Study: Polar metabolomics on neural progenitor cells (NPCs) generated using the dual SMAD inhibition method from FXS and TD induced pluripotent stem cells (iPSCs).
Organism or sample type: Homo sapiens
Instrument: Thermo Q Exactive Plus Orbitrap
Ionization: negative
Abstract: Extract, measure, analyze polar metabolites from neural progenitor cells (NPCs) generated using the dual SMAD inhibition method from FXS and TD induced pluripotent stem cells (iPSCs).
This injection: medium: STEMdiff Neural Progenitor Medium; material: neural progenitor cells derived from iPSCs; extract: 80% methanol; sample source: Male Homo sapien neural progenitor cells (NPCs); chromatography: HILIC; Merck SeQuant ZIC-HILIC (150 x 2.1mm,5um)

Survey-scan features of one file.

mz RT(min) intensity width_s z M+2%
124.050 8.73 1.3e6 7 - -
137.035 8.73 1.2e6 18 - -
133.040 8.73 1.1e6 17 - -
158.046 8.73 1.1e6 4 - -
190.073 8.73 1.1e6 17 - -
214.073 8.73 1.0e6 17 - -
196.062 8.73 1.0e6 4 - -
210.078 8.73 9.5e5 4 - -
213.089 8.73 9.5e5 8 - -
111.019 8.73 9.3e5 18 - -
174.065 8.73 9.3e5 6 - -
188.057 8.73 9.3e5 17 - -
201.078 8.73 9.3e5 18 - -
228.089 8.73 8.9e5 3 - -
185.082 8.73 8.7e5 17 - -
116.024 8.73 8.6e5 17 - -
108.055 8.73 8.6e5 18 - -
134.071 8.73 8.5e5 18 - -
204.089 8.73 8.2e5 4 - -
174.114 8.73 8.1e5 10 - -
156.056 8.73 8.0e5 4 - -
120.019 8.73 7.9e5 6 - -
178.061 8.73 7.3e5 17 - -
212.094 8.73 7.2e5 17 - -
226.073 8.73 7.2e5 4 - -
225.089 8.73 7.1e5 8 1 -
205.072 8.73 6.7e5 17 - -
174.024 8.73 6.5e5 11 - -
174.058 8.73 6.4e5 10 - -
142.040 8.73 6.4e5 4 - -
132.019 8.73 6.4e5 4 - -
200.057 8.73 6.3e5 17 - -
242.105 8.73 6.1e5 4 - -
174.077 8.73 6.1e5 17 - -
199.062 8.73 6.0e5 16 - -
158.035 8.73 6.0e5 8 - -
162.077 8.73 6.0e5 17 - -
203.057 8.73 5.9e5 17 - -
159.030 8.73 5.7e5 10 - -
241.084 8.73 5.6e5 3 - -
155.035 8.73 5.6e5 4 - -
232.084 8.73 5.6e5 3 - -
240.089 8.73 5.5e5 4 - -
199.073 8.73 5.4e5 17 - -
239.105 8.73 5.2e5 4 - -
174.027 8.73 5.2e5 8 - -
158.071 8.73 4.8e5 21 - -
185.046 8.73 4.7e5 16 - -
237.089 8.73 4.7e5 4 - -
149.035 8.73 4.6e5 8 - -
172.051 8.73 4.5e5 8 - -
176.057 8.73 4.4e5 4 - -
251.105 8.73 4.3e5 4 1 -
118.003 8.73 4.2e5 4 - -
216.052 8.73 4.0e5 6 - -
223.073 8.73 3.9e5 4 1 -
217.073 8.73 3.9e5 17 - -
151.061 8.73 3.9e5 30 - -
170.046 8.73 3.8e5 4 - -
230.068 8.73 3.8e5 6 - -
172.070 8.73 3.8e5 6 - -
227.105 8.73 3.6e5 4 - -
218.104 8.73 3.5e5 17 - -
220.083 8.73 3.4e5 3 - -
207.088 8.73 3.3e5 8 - -
126.030 8.73 3.2e5 33 - -
115.029 8.73 3.1e5 8 - -
148.062 8.73 3.1e5 4 - -
252.100 8.73 3.0e5 3 - -
267.100 8.73 3.0e5 4 - -
153.030 8.73 3.0e5 24 - -
94.040 8.73 2.9e5 24 - -
164.057 8.73 2.8e5 4 - -
239.069 8.73 2.7e5 4 - -
268.095 8.73 2.4e5 4 - -
253.084 8.73 2.4e5 10 1 -
264.100 8.73 2.4e5 4 - -
224.094 8.73 2.3e5 19 - -
285.111 8.73 2.3e5 4 - -
228.052 8.73 2.3e5 4 - -
227.068 8.73 2.3e5 4 - -
258.100 8.73 2.3e5 4 - -
256.084 8.73 2.3e5 4 - -
266.116 8.73 2.3e5 4 - -
231.088 8.73 2.3e5 4 - -
287.102 8.73 2.2e5 10 - -
95.060 8.73 2.2e5 55 - -
222.078 8.73 2.2e5 4 - -
234.099 8.73 2.2e5 3 - -
281.116 8.73 2.2e5 4 - -
270.111 8.73 2.1e5 4 - -
256.095 8.73 2.1e5 4 - -
294.111 8.73 2.0e5 4 - -
248.079 8.73 2.0e5 4 - -
196.022 8.73 2.0e5 13 - -
271.095 8.73 2.0e5 8 - -
284.127 8.73 2.0e5 4 - -
282.111 8.73 2.0e5 6 - -
226.109 8.73 1.9e5 4 - -
278.116 8.73 1.9e5 8 - -
235.073 8.73 1.9e5 4 - -
279.100 8.73 1.9e5 4 - -
242.068 8.73 1.8e5 4 - -
254.105 8.73 1.8e5 4 - -
241.120 8.73 1.8e5 4 - -
229.109 8.73 1.8e5 4 - -
273.111 8.73 1.8e5 4 - -
238.085 8.73 1.7e5 6 - -
253.121 8.73 1.7e5 4 - -
263.105 8.73 1.7e5 4 - -
224.057 8.73 1.6e5 4 - -
296.127 8.73 1.6e5 8 - -
247.095 8.73 1.6e5 4 - -
225.078 8.73 1.6e5 4 - -
252.089 8.73 1.6e5 4 - -
271.131 8.73 1.6e5 4 - -
468.129 8.73 1.5e5 13 - -
126.055 8.73 1.5e5 6 - -
306.111 8.73 1.5e5 4 - -
238.093 8.73 1.5e5 4 - -
254.116 8.73 1.5e5 4 - -
238.073 8.73 1.4e5 4 - -
125.071 8.73 1.4e5 6 - -
250.084 8.73 1.4e5 4 - -
260.115 8.73 1.4e5 4 - -
240.100 8.73 1.4e5 7 - -
286.106 8.73 1.3e5 4 - -
272.127 8.73 1.3e5 4 - -
283.131 8.73 1.3e5 4 - -
254.069 8.73 1.3e5 4 - -
228.064 8.73 9.7e5 10 1 -
134.046 8.75 8.9e5 23 - -
548.192 8.75 7.1e5 9 1 -
218.035 8.75 5.8e5 13 - -
243.075 8.75 3.8e5 11 1 -
171.102 8.75 3.2e5 11 - -
98.973 8.75 3.0e5 13 - -
365.125 8.75 3.0e5 8 1 -
164.071 8.75 1.9e5 13 - -
445.091 8.75 1.8e5 13 1 -
427.125 8.77 7.1e5 11 - -
160.061 8.77 6.0e5 17 - -
174.054 8.77 4.5e5 6 - -
226.048 8.77 2.9e5 12 - -
122.071 8.77 2.7e5 17 - -
174.021 8.77 2.2e5 6 - -
132.023 8.80 3.4e5 8 - -
174.087 8.80 2.9e5 11 - -
131.081 8.80 2.8e5 11 - -
91.039 8.80 2.4e5 51 - -
157.086 8.80 2.1e5 45 - -
97.106 8.80 1.3e5 6 - -
80.964 8.82 4.9e5 28 - -
132.038 8.82 2.2e5 7 - -
155.045 8.82 2.2e5 26 - -
124.014 8.82 2.1e5 14 - -
108.032 8.82 1.9e5 13 - -
158.054 8.82 1.8e5 18 - -
197.083 8.82 1.7e5 18 - -
731.257 8.82 1.6e5 10 - -
176.065 8.82 1.6e5 14 - -
137.071 8.82 1.3e5 24 - -
329.060 8.82 1.3e5 10 - -
300.049 8.84 6.3e5 14 1 -
315.096 8.84 3.6e5 8 1 -
133.026 8.84 2.8e5 10 - -
681.229 8.84 1.5e5 9 1 -
125.071 8.87 1.3e5 8 - -
287.050 8.87 4.3e5 7 1 -
76.969 8.89 1.2e6 257 - -
171.006 8.89 7.5e5 11 - -
117.020 8.89 4.6e5 10 - -
154.011 8.89 3.3e5 8 - -
141.066 8.89 2.4e5 17 - -
109.003 8.89 2.0e5 11 - -
136.014 8.89 1.9e5 13 - -
129.029 8.89 1.8e5 13 - -
520.146 8.89 1.7e5 10 1 -
182.963 8.89 1.7e5 34 - -
156.040 8.89 1.7e5 8 - -
139.014 8.89 1.6e5 6 - -
136.948 8.89 1.6e5 8 - -
119.043 8.89 1.6e5 20 - -
123.038 8.89 1.5e5 26 - -
163.050 8.89 1.5e5 7 - -
449.107 8.89 1.5e5 14 1 -
245.079 8.89 1.5e5 7 - -
92.013 8.89 1.5e5 6 - -
192.088 8.89 1.3e5 7 - -
242.944 8.89 1.3e5 11 - -
337.079 8.89 2.5e5 10 1 -
115.014 8.91 3.5e5 17 - -
104.024 8.91 3.5e5 17 - -
76.003 8.91 3.4e5 13 - -
76.987 8.91 2.4e5 7 - -
180.077 8.91 2.2e5 25 - -
115.050 8.91 2.0e5 41 - -
187.073 8.91 2.0e5 31 - -
118.050 8.91 1.8e5 17 - -
217.083 8.91 1.7e5 13 - -
